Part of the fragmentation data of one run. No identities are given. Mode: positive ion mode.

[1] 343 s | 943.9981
strong (>30%): 943.998
medium (5-30%): 430.823 483.066 544.727 643.998 729.883 773.288 822.039 884.958
weak (<5%): 199.084 469.060 661.906

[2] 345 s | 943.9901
strong (>30%): 943.981
medium (5-30%): 302.046 495.099 665.298 709.009 856.987 941.047 941.401

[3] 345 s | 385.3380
strong (>30%): 84.081 130.085 151.064 259.101 277.149 282.113 285.005 287.039 297.270 316.174 320.934 323.317 343.113 343.218 347.085 367.331
medium (5-30%): 268.133

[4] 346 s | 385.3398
strong (>30%): 385.342
medium (5-30%): 147.112 196.994 229.072 269.144 299.004 322.253 327.220 343.210 345.167 347.998 350.252 366.939
weak (<5%): 163.083

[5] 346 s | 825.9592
strong (>30%): 443.086 470.887 693.932 825.971
medium (5-30%): 163.946 176.982 185.950 245.901 253.102 263.899 268.870 299.053 307.911 317.058 348.045 411.937 437.189 553.204 554.120 677.040 713.943 823.408

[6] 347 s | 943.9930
strong (>30%): 943.999
medium (5-30%): 181.090 278.162 296.223 322.856 393.023 511.965 591.073 594.996 733.022
weak (<5%): 296.868 459.254 583.788 648.930 677.203 858.344

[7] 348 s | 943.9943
strong (>30%): 943.993
medium (5-30%): 185.147 431.046 440.983 480.202 505.145 572.999 578.664 665.044 738.818 746.019 831.115 920.052
weak (<5%): 213.083

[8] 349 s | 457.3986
strong (>30%): 457.400
medium (5-30%): 116.068 158.076 239.059 332.216 380.288 398.326 399.335
weak (<5%): 210.092 339.213 371.041 401.136 401.693 419.193 452.132 454.922

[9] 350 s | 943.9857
strong (>30%): 943.998
medium (5-30%): 223.084 266.972 356.876 373.018 500.801 510.085 539.738 631.033 809.525 809.991 838.937
weak (<5%): 908.146

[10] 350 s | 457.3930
strong (>30%): 457.396
medium (5-30%): 227.143 298.812 313.218 363.183 390.894 396.735 398.320
weak (<5%): 282.281 283.123 299.259 380.317 396.109 401.902 417.128 427.098

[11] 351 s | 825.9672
strong (>30%): 825.974
medium (5-30%): 190.852 245.044 247.003 254.854 317.117 418.954 449.918 451.886 469.920 477.059 581.900 581.928 603.049 675.973 766.039 814.593 823.068
weak (<5%): 566.069

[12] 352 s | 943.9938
strong (>30%): 943.984
medium (5-30%): 244.886 306.063 405.247 410.879 419.858 558.900 862.561 880.016 883.034 885.886
weak (<5%): 514.866

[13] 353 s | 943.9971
strong (>30%): 943.986
medium (5-30%): 238.907 291.873 300.178 331.056 368.166 420.160 435.189 558.028 580.851 625.063 699.034 717.161 784.716
weak (<5%): 587.987 891.143

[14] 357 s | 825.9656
strong (>30%): 825.969
medium (5-30%): 221.219 227.922 245.890 264.096 281.036 283.883 299.941 320.923 327.143 336.892 338.913 387.192 399.730 429.876 450.098 463.144 468.896 563.939 569.183 581.916 693.947

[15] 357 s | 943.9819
strong (>30%): 280.839 323.127 400.368 461.291 568.774 734.862 805.509 836.059 846.976
medium (5-30%): 223.105

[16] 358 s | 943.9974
strong (>30%): 944.010
medium (5-30%): 132.983 183.057 263.274 315.857 390.731 418.825 421.236 585.104 623.152 668.362 702.695 810.012 831.050 930.048 935.022
weak (<5%): 429.764

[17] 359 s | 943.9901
strong (>30%): 943.986
medium (5-30%): 216.930 251.095 332.019 343.242 482.818 587.005 901.094
weak (<5%): 281.352 926.723

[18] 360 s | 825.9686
strong (>30%): 825.967
medium (5-30%): 128.960 183.913 189.987 228.894 237.942 243.889 245.893 256.971 263.907 297.933 321.931 451.930 461.188 471.959 512.266 559.248 580.195 581.923 691.934 767.533 822.088

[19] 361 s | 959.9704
strong (>30%): 959.975
medium (5-30%): 421.331 429.068 558.956 572.272 692.400 715.942 790.003 844.797 852.451 898.717 923.200 925.455 958.033 958.442

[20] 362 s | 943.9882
strong (>30%): 943.990
medium (5-30%): 324.809 325.189 570.986 586.342 678.085 696.540 848.864 877.065 921.900
weak (<5%): 135.901

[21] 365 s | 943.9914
strong (>30%): 943.995
medium (5-30%): 113.029 203.036 217.082 443.794 450.969 524.471 761.024 867.039
weak (<5%): 222.888 422.445 652.483 717.993

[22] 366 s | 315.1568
strong (>30%): 315.160
medium (5-30%): 271.208 273.184 280.965 313.235
weak (<5%): 297.237

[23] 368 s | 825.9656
strong (>30%): 825.964
medium (5-30%): 104.051 187.148 193.036 203.081 217.137 243.889 245.889 252.986 259.080 307.101 358.880 447.911 469.918 471.910 565.961 582.910 693.940 695.941 723.048 788.417 824.040

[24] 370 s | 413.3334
strong (>30%): 308.291 413.336
medium (5-30%): 126.087 129.103 147.009 169.028 175.073 189.122 232.014 277.138 331.115 351.841 371.262 373.252 395.312 396.328 397.202 411.201
weak (<5%): 256.782

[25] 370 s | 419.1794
strong (>30%): 419.181
medium (5-30%): 203.046 221.055 233.122 339.220 372.045 376.143

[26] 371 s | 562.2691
strong (>30%): 283.262
medium (5-30%): 175.996 220.919 224.943 324.033 379.968 482.311 483.315 484.312 562.274

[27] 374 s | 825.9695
strong (>30%): 825.963
medium (5-30%): 172.111 243.907 245.895 263.895 266.872 269.958 270.961 301.218 315.894 325.140 447.184 480.894 513.896 521.306 581.956 588.896 642.954 753.902 801.015 804.932 823.033

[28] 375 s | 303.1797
strong (>30%): 303.180
medium (5-30%): 90.976 171.010 175.145 189.162 213.082 221.106 222.105 231.135 235.992 237.091 243.043 246.928 263.888

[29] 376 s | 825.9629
strong (>30%): 825.964
medium (5-30%): 224.932 243.905 243.952 245.886 263.905 363.182 478.944 506.977 559.951 563.942 583.933 663.318 713.952 774.449 780.137 822.025 823.036
weak (<5%): 482.261 677.974 737.793 806.455

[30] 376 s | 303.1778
strong (>30%): 301.135 303.179
medium (5-30%): 137.011 171.083 174.879 237.097 245.146 257.881 275.883 285.163 301.082

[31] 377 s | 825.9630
strong (>30%): 825.967
medium (5-30%): 255.953 263.904 269.026 284.908 300.178 337.907 357.905 427.921 449.906 469.882 518.206 541.770 561.915 570.223 581.939 582.947 586.691 695.827 822.382 822.968

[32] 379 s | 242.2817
strong (>30%): 201.181 242.280
medium (5-30%): 201.076 219.202 219.975 220.176
weak (<5%): 165.019

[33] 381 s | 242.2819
strong (>30%): 242.282
medium (5-30%): 111.112

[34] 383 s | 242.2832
strong (>30%): 242.280
medium (5-30%): 85.097 115.980 126.135 158.161 178.997 213.114
weak (<5%): 205.072

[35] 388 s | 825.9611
strong (>30%): 228.064 294.143 295.189 321.936 326.928 333.913 335.892 338.806 469.933 471.913 581.939 693.949 815.036 824.421
medium (5-30%): 449.906 559.189

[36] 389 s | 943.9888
strong (>30%): 943.986
medium (5-30%): 140.069 256.858 315.195 450.978 465.001 490.301 676.733
weak (<5%): 830.437

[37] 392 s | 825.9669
strong (>30%): 825.957
medium (5-30%): 228.134 245.893 254.931 280.917 311.147 333.860 339.175 442.902 469.920 473.294 524.970 541.038 551.502 553.360 553.515 581.937 650.776 693.984 699.446 789.092

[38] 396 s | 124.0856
strong (>30%): 124.085
medium (5-30%): 123.087 124.038 124.254

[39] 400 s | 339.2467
strong (>30%): 202.024 253.098 280.844 337.111 337.186 337.278

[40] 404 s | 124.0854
strong (>30%): 124.087
medium (5-30%): 83.061

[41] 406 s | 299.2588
strong (>30%): 135.084 137.137 177.162 201.124 209.194 229.089 240.232 242.280 257.250 258.240 275.265 297.677
medium (5-30%): 263.229

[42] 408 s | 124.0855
strong (>30%): 124.088
medium (5-30%): 124.046 124.070

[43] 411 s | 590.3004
strong (>30%): 311.291 590.308
medium (5-30%): 216.917 244.086 303.174 312.296 324.048 463.183 510.315 510.352 511.352 512.342 587.301
weak (<5%): 164.129 219.047 269.136 284.231 348.947 457.838 531.251 588.540

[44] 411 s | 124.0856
strong (>30%): 124.084
medium (5-30%): 123.084 124.035

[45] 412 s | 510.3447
strong (>30%): 311.291 510.345
medium (5-30%): 164.127 244.057 244.086 312.303 430.382 453.211
weak (<5%): 167.946 230.100 255.234 281.102 311.240 317.130 373.950 393.223 430.351 431.382 449.269 450.301 454.809 467.001

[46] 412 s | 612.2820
strong (>30%): 311.291 532.328
medium (5-30%): 102.096 124.084 222.030 311.259 386.357 438.345 439.363 469.968 511.347 517.178 527.889 530.539 533.253 533.323 534.352 535.286 546.062 560.305 565.159 571.262

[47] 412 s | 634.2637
strong (>30%): 311.292 312.291 510.279 634.259
medium (5-30%): 133.089 204.024 287.199 315.326 368.350 369.343 585.410

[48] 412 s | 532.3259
strong (>30%): 311.283 532.319
medium (5-30%): 102.086 312.297 409.326 472.761 488.308 488.435
weak (<5%): 332.861

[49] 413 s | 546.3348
strong (>30%): 375.170 487.290 488.284
medium (5-30%): 259.047 263.041 264.043 319.107 376.182 431.231 432.234 489.000 489.299 509.276
weak (<5%): 233.937 318.891 319.701 453.231 489.203 491.298 504.008

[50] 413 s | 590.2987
strong (>30%): 311.290 510.336 590.292
medium (5-30%): 101.068 248.022 261.063 276.117 311.223 312.298 324.024 430.393 470.280 511.356 512.358 531.182 531.250 532.265 588.558
weak (<5%): 516.730 532.995 535.966

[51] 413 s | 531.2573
strong (>30%): 531.257
medium (5-30%): 135.115 201.030 264.044 311.289 319.105 375.163 376.181 412.910 487.272 487.334 488.297 517.213
weak (<5%): 160.059 489.296 529.283

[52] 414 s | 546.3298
strong (>30%): 375.169 487.298
medium (5-30%): 119.077 129.055 166.030 235.149 263.043 319.111 337.103 344.233 375.040 376.170 431.226 432.238 433.253 488.249 488.303 509.266
weak (<5%): 393.191 466.934 487.172 487.244

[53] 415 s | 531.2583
strong (>30%): 531.259
medium (5-30%): 216.994 319.105 369.068 375.181 376.169 403.187 431.244 459.185 464.932 488.282 513.336 529.325
weak (<5%): 515.226 525.840

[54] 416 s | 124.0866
strong (>30%): 124.087
medium (5-30%): 122.965 123.091 124.040

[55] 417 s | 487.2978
strong (>30%): 263.046 319.113 375.167 431.235 487.303
medium (5-30%): 216.991 225.151 263.721 264.041 265.031 319.080 320.115 328.249 376.179 377.176 394.173 431.187 432.228 432.241 433.236 444.291 485.229

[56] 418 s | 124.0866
strong (>30%): 124.086
medium (5-30%): 123.087 123.962 124.058

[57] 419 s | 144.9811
strong (>30%): 121.963 144.980
medium (5-30%): 98.948 131.963

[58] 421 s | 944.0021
strong (>30%): 465.210 717.136 879.064
medium (5-30%): 899.016

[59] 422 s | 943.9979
strong (>30%): 943.995
medium (5-30%): 106.862 371.099 437.201 474.156 476.239 781.935 857.145 937.320 939.643
weak (<5%): 546.735 671.089

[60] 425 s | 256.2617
strong (>30%): 256.259
medium (5-30%): 155.136 186.173 245.062
weak (<5%): 198.075

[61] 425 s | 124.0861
strong (>30%): 124.086
medium (5-30%): 123.092 123.961
weak (<5%): 124.041

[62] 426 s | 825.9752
strong (>30%): 825.973
medium (5-30%): 155.072 198.979 209.062 245.881 245.906 263.902 264.881 316.945 318.921 337.907 494.954 561.910 561.956 566.896 582.919 590.240 605.335 657.964 662.984 788.451 824.471

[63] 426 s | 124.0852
strong (>30%): 124.085
medium (5-30%): 124.034

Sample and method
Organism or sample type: Staphylococcus aureus
Acquired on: maXis
Study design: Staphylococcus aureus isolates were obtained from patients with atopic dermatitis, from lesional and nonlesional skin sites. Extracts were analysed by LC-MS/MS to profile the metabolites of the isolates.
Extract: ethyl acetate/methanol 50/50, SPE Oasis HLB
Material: bacterial isolate extract
Clinical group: atopic dermatitis
Study: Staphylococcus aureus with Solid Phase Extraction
